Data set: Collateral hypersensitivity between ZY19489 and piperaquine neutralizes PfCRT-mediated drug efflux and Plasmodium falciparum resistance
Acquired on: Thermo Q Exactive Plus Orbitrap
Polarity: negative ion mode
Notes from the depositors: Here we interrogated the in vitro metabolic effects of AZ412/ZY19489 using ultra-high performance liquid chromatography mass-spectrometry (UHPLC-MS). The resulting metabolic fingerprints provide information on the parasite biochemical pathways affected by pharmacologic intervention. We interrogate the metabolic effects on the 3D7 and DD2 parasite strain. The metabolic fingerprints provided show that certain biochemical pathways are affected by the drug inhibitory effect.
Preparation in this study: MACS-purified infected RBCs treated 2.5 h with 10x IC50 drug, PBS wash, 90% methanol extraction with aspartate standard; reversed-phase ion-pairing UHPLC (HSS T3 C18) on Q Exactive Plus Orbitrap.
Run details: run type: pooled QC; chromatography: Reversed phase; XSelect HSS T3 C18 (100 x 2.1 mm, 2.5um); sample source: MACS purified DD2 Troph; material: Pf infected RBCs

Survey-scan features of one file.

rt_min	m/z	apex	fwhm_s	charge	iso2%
19.71	403.231	9.1e4	3	-	-
19.71	388.251	7.2e4	4	-	-
19.71	404.209	6.8e4	3	-	-
19.72	355.225	5.8e5	6	1	-
19.72	372.214	4.6e5	5	-	-
19.72	294.208	4.2e5	9	1	59
19.72	536.371	3.0e5	5	1	-
19.72	418.326	2.6e5	34	-	-
19.72	250.153	1.6e5	5	-	-
19.72	398.266	1.4e5	6	-	-
19.72	609.461	1.4e5	4	-	-
19.72	411.251	1.3e5	42	-	-
19.72	437.266	1.2e5	62	-	-
19.72	469.329	1.2e5	6	-	-
19.72	375.229	1.0e5	42	-	-
19.72	293.140	9.3e4	5	-	-
19.72	381.313	8.8e4	16	-	-
19.72	356.264	8.2e4	11	-	-
19.72	380.292	7.9e4	10	-	-
19.72	400.271	7.9e4	13	-	-
19.72	358.216	7.8e4	4	-	-
19.72	495.381	7.2e4	6	-	-
19.72	702.508	7.2e4	3	-	-
19.72	406.279	7.0e4	8	-	-
19.73	470.397	2.3e5	8	-	-
19.73	279.161	2.2e5	5	-	-
19.73	592.434	1.3e5	3	-	-
19.73	304.156	1.1e5	6	-	-
19.73	410.275	9.5e4	36	-	-
19.73	431.292	8.7e4	5	-	-
19.73	258.171	8.5e4	6	-	-
19.74	391.274	6.2e5	6	1	30
19.74	355.297	4.2e5	7	1	-
19.74	286.203	4.2e5	5	-	-
19.74	395.256	2.4e5	51	-	-
19.74	316.229	2.3e5	6	-	-
19.74	661.554	1.8e5	5	-	-
19.74	644.466	1.7e5	3	-	-
19.74	418.292	1.6e5	5	-	-
19.74	404.263	9.1e4	11	-	-
19.74	283.239	8.8e4	6	-	-
19.74	387.251	8.6e4	9	-	-
19.75	349.250	6.1e5	8	1	-
19.75	332.224	3.8e5	11	1	-
19.75	300.238	3.3e5	18	-	-
19.75	396.240	2.8e5	16	-	-
19.75	385.179	2.3e5	5	-	-
19.75	369.313	1.9e5	7	-	-
19.75	388.233	1.6e5	6	-	-
19.75	325.203	1.1e5	14	-	-
19.75	385.227	1.1e5	6	-	-
19.75	357.229	1.1e5	10	-	-
19.75	414.287	9.9e4	10	-	-
19.75	747.565	9.8e4	3	-	-
19.75	283.203	9.3e4	15	-	-
19.75	481.293	8.6e4	9	-	-
19.75	331.173	8.6e4	15	-	-
19.75	331.180	8.5e4	7	-	-
19.75	514.285	7.6e4	3	-	-
19.75	356.318	7.5e4	3	-	-
19.75	286.239	7.3e4	10	-	-
19.75	561.392	7.3e4	3	-	-
19.75	333.219	7.2e4	11	-	-
19.75	455.350	7.2e4	6	-	-
19.75	497.397	6.8e4	4	-	-
19.75	324.183	6.8e4	10	-	-
19.76	449.151	5.6e5	5	1	-
19.76	336.219	3.7e5	29	-	-
19.76	373.235	2.9e5	6	-	-
19.76	370.216	2.7e5	5	1	-
19.76	440.264	2.7e5	6	-	-
19.76	358.316	2.5e5	5	-	-
19.76	335.211	2.4e5	14	-	-
19.76	405.259	1.4e5	14	-	-
19.76	385.235	1.2e5	13	-	-
19.76	367.225	1.0e5	8	-	-
19.76	443.350	8.7e4	5	-	-
19.76	419.329	8.0e4	7	-	-
19.76	375.243	7.8e4	9	-	-
19.76	269.224	6.9e4	3	-	-
19.76	337.208	6.8e4	10	-	-
19.76	455.422	6.8e4	10	-	-
19.76	364.250	6.2e5	10	1	-
19.76	371.256	4.3e5	11	1	-
19.76	322.239	2.7e5	15	-	-
19.76	347.234	2.3e5	35	-	-
19.76	318.229	2.0e5	6	-	-
19.76	494.397	1.6e5	6	-	-
19.76	415.355	1.2e5	6	-	-
19.76	439.267	1.0e5	4	-	-
19.76	439.346	8.3e4	2	-	-
19.76	345.219	7.6e4	15	-	-
19.76	345.276	7.4e4	5	-	-
19.76	333.255	7.4e4	7	-	-
19.76	542.367	7.2e4	2	-	-
19.77	256.229	4.4e5	5	-	-
19.77	392.209	3.5e5	5	1	-
19.77	296.223	2.3e5	6	-	-
19.77	361.227	8.2e4	5	-	-
19.77	280.228	6.8e4	3	-	-
19.78	305.209	3.1e5	5	-	-
19.78	393.349	1.9e5	6	-	-
19.78	425.267	1.8e5	43	-	-
19.78	435.270	1.3e5	4	-	-
19.78	292.205	1.1e5	4	-	-
19.78	416.302	7.9e4	3	-	-
19.78	583.543	6.9e4	2	-	-
19.79	544.967	5.6e5	4	-	-
19.79	323.271	2.2e5	6	-	-
19.79	478.318	1.7e5	7	-	-
19.79	354.239	1.4e5	6	-	-
19.79	376.214	1.2e5	77	-	-
19.79	408.324	1.2e5	5	-	-
19.79	951.258	1.1e5	7	1	-
19.79	294.219	9.9e4	4	-	-
19.79	293.224	9.2e4	7	-	-
19.79	281.187	9.0e4	8	-	-
19.79	523.339	8.5e4	10	-	-
19.79	393.248	8.4e4	9	-	-
19.79	438.250	7.3e4	11	-	-
19.79	341.209	6.8e4	9	-	-
19.79	424.291	6.6e4	7	-	-
19.80	285.126	5.8e5	4	1	-
19.80	418.261	3.6e5	6	1	-
19.80	358.239	2.6e5	5	1	-
19.80	431.313	1.6e5	18	-	-
19.80	404.245	1.4e5	42	-	-
19.80	340.228	1.4e5	4	-	-
19.80	316.169	1.2e5	6	-	-
19.80	293.196	1.1e5	6	-	-
19.80	394.216	1.0e5	3	-	-
19.80	434.274	8.2e4	3	-	-
19.80	337.222	7.9e4	11	-	-
19.80	343.213	7.7e4	4	-	-
19.80	421.235	7.5e4	6	-	-
19.80	379.232	7.1e4	6	-	-
19.81	283.111	1.4e5	3	-	-
19.81	428.266	1.2e5	17	-	-
19.81	426.298	8.6e4	7	-	-
19.82	275.187	6.1e5	6	1	-
19.82	362.282	3.0e5	5	-	-
19.82	265.145	1.6e5	5	-	-
19.82	307.203	1.6e5	8	-	-
19.83	330.185	3.6e5	5	-	-
19.83	464.302	3.6e5	5	1	-
19.83	459.203	2.9e5	5	1	-
19.83	365.197	2.9e5	5	-	-
19.83	253.218	2.0e5	14	-	-
19.83	389.245	1.6e5	17	-	-
19.83	467.266	1.5e5	4	-	-
19.83	317.245	1.2e5	4	-	-
19.83	526.496	1.2e5	5	-	-
19.83	526.459	1.1e5	42	-	-
19.83	276.197	1.1e5	13	-	-
19.83	332.182	1.1e5	5	-	-
19.83	394.271	9.1e4	11	-	-
19.83	528.475	9.0e4	14	-	-
19.83	452.266	8.1e4	14	-	-
19.83	376.233	8.1e4	5	-	-
19.83	405.240	7.5e4	15	-	-
19.83	345.240	7.2e4	7	-	-
19.83	521.360	6.9e4	3	-	-
19.83	269.224	6.8e4	4	-	-
19.84	449.174	1.3e5	5	-	-
19.84	452.339	9.8e4	2	-	-
19.84	339.237	7.2e4	6	-	-
19.85	284.223	6.1e5	6	1	-
19.85	390.230	2.3e5	19	-	-
19.85	440.339	1.1e5	3	-	-
19.85	362.245	1.0e5	6	-	-
19.85	722.558	9.7e4	3	-	-
19.85	307.155	9.3e4	4	-	-
19.85	401.266	9.1e4	15	-	-
19.85	431.221	8.6e4	2	-	-
19.85	448.272	8.0e4	67	-	-
19.85	497.324	7.8e4	7	-	-
19.85	295.155	7.5e4	4	-	-
19.86	330.229	6.7e5	21	1	-
19.86	621.522	6.2e5	4	1	-
19.86	318.185	5.9e5	5	1	31
19.86	431.335	5.7e5	6	1	43
19.86	408.310	5.4e5	5	1	-
19.86	262.145	4.3e5	5	1	-
19.86	290.177	3.5e5	14	-	-
19.86	422.295	2.2e5	5	-	-
19.86	607.506	2.0e5	7	1	-
19.86	329.217	1.9e5	6	-	-
19.86	611.539	1.6e5	4	-	-
19.86	392.317	1.4e5	10	-	-
19.86	281.176	1.2e5	6	-	-
19.86	419.256	1.1e5	62	-	-
19.86	460.324	1.1e5	3	-	-
19.86	373.227	1.0e5	3	-	-
19.86	596.538	1.0e5	2	-	-
19.86	510.228	1.0e5	3	-	-
19.86	650.476	9.9e4	8	-	-
19.86	429.334	9.5e4	15	-	-
19.86	309.255	9.3e4	5	-	-
19.86	398.275	9.0e4	13	-	-
19.86	680.596	8.6e4	3	-	-
19.86	626.548	8.0e4	3	-	-
19.86	475.318	7.6e4	5	-	-
19.86	350.282	6.8e4	3	-	-
19.87	457.402	5.1e5	6	1	-
19.87	653.621	4.4e5	4	1	-
19.87	595.506	2.1e5	5	1	-
19.87	597.522	1.7e5	5	-	-
19.87	692.560	1.1e5	5	-	-
19.87	446.347	9.2e4	3	-	-
19.87	430.338	7.9e4	3	-	-
19.88	255.197	1.3e5	9	-	-
19.89	277.145	6.0e5	5	1	-
19.89	636.533	1.6e5	4	-	-
19.89	311.187	1.3e5	5	-	-
19.89	405.271	1.2e5	5	-	-
19.89	649.554	1.2e5	4	-	-
19.89	627.533	9.8e4	3	-	-
19.89	675.603	9.5e4	3	-	-
19.89	415.261	7.4e4	66	-	-
19.90	439.355	5.8e5	10	1	-
19.90	421.272	5.2e5	7	1	-
19.90	349.227	4.9e5	5	-	-
19.90	265.181	4.9e5	5	-	-
19.90	365.245	4.3e5	52	-	-
19.90	427.318	4.0e5	6	1	-
19.90	403.274	3.6e5	5	-	-
19.90	346.203	3.2e5	7	1	-
19.90	372.276	3.2e5	5	-	-
19.90	543.363	2.9e5	5	-	-
19.90	515.368	2.6e5	8	-	-
19.90	662.585	2.3e5	4	1	-
19.90	430.293	1.8e5	5	-	-
19.90	351.224	1.5e5	4	-	-
19.90	542.367	1.5e5	5	-	-
19.90	329.209	1.3e5	5	-	-
19.90	514.372	1.3e5	6	-	-
19.90	640.565	1.2e5	3	-	-
19.90	463.338	1.2e5	3	-	-
19.90	463.282	1.0e5	57	-	-
19.90	376.246	1.0e5	3	-	-
19.90	664.492	1.0e5	5	-	-
19.90	277.192	9.6e4	26	-	-
19.90	356.318	9.3e4	5	-	-
19.90	389.319	8.5e4	3	-	-
19.90	326.294	7.9e4	5	-	-
19.90	398.292	7.7e4	3	-	-
19.90	424.355	7.6e4	7	-	-
19.90	661.554	7.4e4	3	-	-
19.90	426.343	7.4e4	7	-	-
19.90	478.301	7.3e4	3	-	-
19.90	388.227	6.8e4	5	-	-
19.91	373.271	5.1e5	6	1	-
19.91	314.234	4.5e5	6	-	-
19.91	487.301	4.4e5	4	1	-
19.91	328.250	2.7e5	7	-	-
19.91	486.305	2.3e5	4	-	-
19.91	469.438	9.6e4	22	-	-
19.91	419.330	7.7e4	3	-	-
19.91	340.233	7.0e4	3	-	-
19.91	311.206	6.7e4	3	-	-
19.91	293.176	6.6e4	3	-	-
19.92	415.355	6.5e4	2	-	-
19.93	263.213	3.7e5	5	-	-
19.93	557.491	3.4e5	4	1	-
19.93	499.376	1.9e5	5	-	-
19.93	342.265	1.5e5	8	-	-
19.93	579.473	1.1e5	3	-	-
19.93	258.208	1.0e5	11	-	-
19.93	499.412	9.8e4	7	-	-
19.93	413.275	8.7e4	8	-	-
19.93	545.381	7.1e4	3	-	-
19.93	375.251	7.0e4	3	-	-
19.94	485.397	5.2e5	4	1	-
19.94	410.256	3.8e5	38	1	-
19.94	525.392	3.2e5	5	1	-
19.94	273.227	2.8e5	5	-	-
19.94	544.434	2.3e5	4	-	-
19.94	422.340	2.2e5	6	-	-
19.94	501.392	2.1e5	5	-	-
19.94	531.402	1.9e5	5	-	-
19.94	582.450	1.9e5	5	-	-
19.94	540.402	1.6e5	5	-	-
19.94	553.423	1.5e5	5	-	-
19.94	494.397	1.4e5	6	-	-
19.94	554.418	1.3e5	4	-	-
19.94	542.418	1.3e5	3	-	-
19.94	556.434	1.1e5	5	-	-
19.94	308.200	1.1e5	4	-	-
19.94	551.407	9.8e4	5	-	-
19.94	580.434	9.7e4	5	-	-
19.94	251.166	9.4e4	9	-	-
19.94	481.365	8.8e4	3	-	-
19.94	403.282	8.6e4	3	-	-
19.94	530.418	8.1e4	3	-	-
19.94	381.313	7.7e4	6	-	-
19.94	495.381	7.2e4	7	-	-
19.94	391.269	6.8e4	5	-	-
19.95	312.180	6.7e5	6	1	-
19.95	503.407	5.5e5	3	1	-
19.95	483.343	4.7e5	4	1	-
19.95	334.209	2.7e5	5	-	-
19.95	291.198	2.7e5	5	-	-
19.95	581.418	2.2e5	4	-	-
19.95	326.165	2.1e5	5	-	-
19.95	584.465	1.8e5	5	-	-
19.95	389.303	1.5e5	5	-	-
19.95	583.434	1.5e5	5	-	-
19.95	588.486	1.5e5	5	-	-
19.95	404.266	1.1e5	4	-	-
19.95	363.197	1.1e5	4	-	-
19.95	443.350	9.4e4	30	-	-
19.95	610.445	7.3e4	3	-	-
19.95	528.402	7.0e4	3	-	-
19.95	511.376	4.3e5	5	1	-
19.95	350.217	3.8e5	5	-	-
19.95	514.423	3.1e5	4	1	-
19.95	596.465	2.8e5	4	1	-
19.95	349.221	2.1e5	7	-	-
19.95	317.201	2.1e5	5	-	-
19.95	426.323	2.0e5	5	-	-
19.95	515.407	2.0e5	7	-	-
19.95	364.194	1.8e5	5	-	-
19.95	459.345	1.6e5	5	-	-
19.95	529.386	1.6e5	5	-	-
19.95	598.445	1.3e5	4	-	-
19.95	386.211	1.2e5	7	-	-
19.95	600.460	1.2e5	4	-	-
19.95	471.362	1.2e5	5	-	-
19.95	624.461	1.1e5	3	-	-
19.95	540.439	1.1e5	6	-	-
19.95	408.200	9.3e4	3	-	-
19.95	570.486	8.6e4	2	-	-
19.95	480.381	8.5e4	3	-	-
19.95	407.204	8.5e4	3	-	-
19.95	608.465	8.3e4	3	-	-
19.95	579.403	8.1e4	4	-	-
19.95	457.329	7.5e4	5	-	-
19.95	381.125	7.5e4	2	-	-
19.95	282.227	6.7e4	3	-	-
19.96	390.266	3.6e5	9	-	-
19.96	401.258	3.4e5	6	-	-
19.96	644.382	3.3e5	5	1	-
19.96	365.282	3.2e5	7	1	-
19.96	471.381	3.0e5	7	1	-
19.96	428.277	1.3e5	6	-	-
19.96	539.407	1.2e5	6	-	-
19.96	403.255	1.0e5	4	-	-
19.96	510.392	8.8e4	5	-	-
19.96	527.371	7.6e4	3	-	-
19.97	279.245	5.6e5	5	1	-
19.97	586.481	1.4e5	5	-	-
19.97	568.433	1.1e5	5	-	-
19.97	400.319	8.2e4	4	-	-
19.97	919.232	8.0e4	3	-	-
19.97	568.471	7.7e4	3	-	-
19.97	339.237	7.1e4	5	-	-
19.98	487.412	5.1e5	4	1	-
19.98	483.381	2.2e5	6	-	-
19.98	394.308	9.2e4	5	-	-
19.98	260.166	7.1e4	3	-	-
19.98	509.397	6.9e4	6	-	-
19.99	324.255	2.8e5	6	-	-
19.99	321.255	1.0e5	25	-	-
19.99	307.156	9.0e4	4	-	-
19.99	398.311	7.3e4	13	-	-
19.99	363.238	7.2e4	4	-	-
20.00	565.423	5.8e5	7	1	-
20.00	302.234	2.2e5	5	-	-
20.00	292.205	1.9e5	5	-	-
20.00	567.439	1.7e5	6	-	-
20.00	426.251	1.7e5	6	-	-
20.00	427.355	1.5e5	16	-	-
20.00	368.292	1.0e5	5	-	-
20.00	385.234	8.6e4	5	-	-
20.00	341.282	7.6e4	3	-	-
20.00	375.230	6.7e4	14	-	-
20.01	263.166	6.3e5	5	1	-
20.01	369.313	2.4e5	7	-	-
20.01	428.314	2.0e5	9	-	-
20.01	369.248	1.6e5	10	-	-
20.01	616.363	1.5e5	3	-	-
20.01	455.277	1.0e5	10	-	-
20.01	431.256	8.9e4	26	-	-
20.01	306.172	6.9e4	10	-	-
20.01	469.293	6.7e4	19	-	-
20.02	345.240	3.8e5	5	-	-
20.02	388.233	2.0e5	5	-	-
20.02	617.455	9.7e4	2	-	-
20.02	387.237	9.4e4	4	-	-
20.02	561.392	8.0e4	3	-	-
20.03	370.216	4.9e5	5	1	33
20.03	285.219	4.0e5	6	1	-
20.03	308.224	3.8e5	13	1	-
20.03	475.355	1.7e5	6	-	-
20.03	271.192	1.4e5	5	-	-
20.03	309.255	1.3e5	6	-	-
20.03	431.313	9.8e4	9	-	-
20.03	467.277	9.2e4	28	-	-
20.03	337.214	7.7e4	9	-	-
20.04	523.412	2.2e5	11	1	-
